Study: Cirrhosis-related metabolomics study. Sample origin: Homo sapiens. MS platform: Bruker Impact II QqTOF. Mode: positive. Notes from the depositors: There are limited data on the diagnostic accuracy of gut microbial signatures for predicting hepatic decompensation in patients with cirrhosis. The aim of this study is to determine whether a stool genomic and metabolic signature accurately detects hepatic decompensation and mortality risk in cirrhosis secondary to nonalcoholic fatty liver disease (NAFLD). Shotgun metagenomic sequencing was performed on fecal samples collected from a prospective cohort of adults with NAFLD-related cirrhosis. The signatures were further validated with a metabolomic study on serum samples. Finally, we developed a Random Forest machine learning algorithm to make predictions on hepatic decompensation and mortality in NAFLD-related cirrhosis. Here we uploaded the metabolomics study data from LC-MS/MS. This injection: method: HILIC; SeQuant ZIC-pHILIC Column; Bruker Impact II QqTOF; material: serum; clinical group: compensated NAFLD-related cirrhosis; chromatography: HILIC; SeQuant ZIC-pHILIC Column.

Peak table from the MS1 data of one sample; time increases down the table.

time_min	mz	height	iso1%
0.54	227.171	4.9e2	-
0.55	155.106	7.4e2	-
0.55	368.067	7.3e2	-
0.59	147.114	5.6e2	-
0.59	364.048	5.5e2	-
0.60	269.210	5.1e2	-
0.61	251.185	7.6e2	-
0.61	171.101	6.3e2	-
0.61	244.191	6.3e2	-
0.61	123.056	6.0e2	-
0.61	241.178	5.1e2	-
0.61	403.093	4.8e2	-
0.61	255.196	4.8e2	-
0.61	181.072	4.5e2	-
0.62	168.070	6.5e2	-
0.62	378.090	5.0e2	-
0.65	109.076	9.0e2	-
0.65	420.336	6.4e2	-
0.65	199.169	5.6e2	-
0.65	227.201	4.3e2	-
0.66	347.197	7.8e2	-
0.66	152.081	6.6e2	-
0.66	682.493	5.6e2	-
0.66	391.285	4.9e2	-
0.66	371.315	3.9e2	-
0.67	311.200	1.2e3	-
0.67	255.231	7.4e2	-
0.69	115.087	5.6e2	-
0.70	102.128	4.5e2	-
0.71	251.988	5.1e2	-
0.71	251.184	4.1e2	-
0.72	339.343	7.3e2	-
0.72	239.150	6.5e2	-
0.72	403.092	5.2e2	-
0.73	368.067	6.0e2	-
0.75	241.216	6.3e2	-
0.76	325.311	4.4e2	-
0.78	166.097	5.0e2	-
0.79	229.198	5.6e2	-
0.79	312.202	4.6e2	-
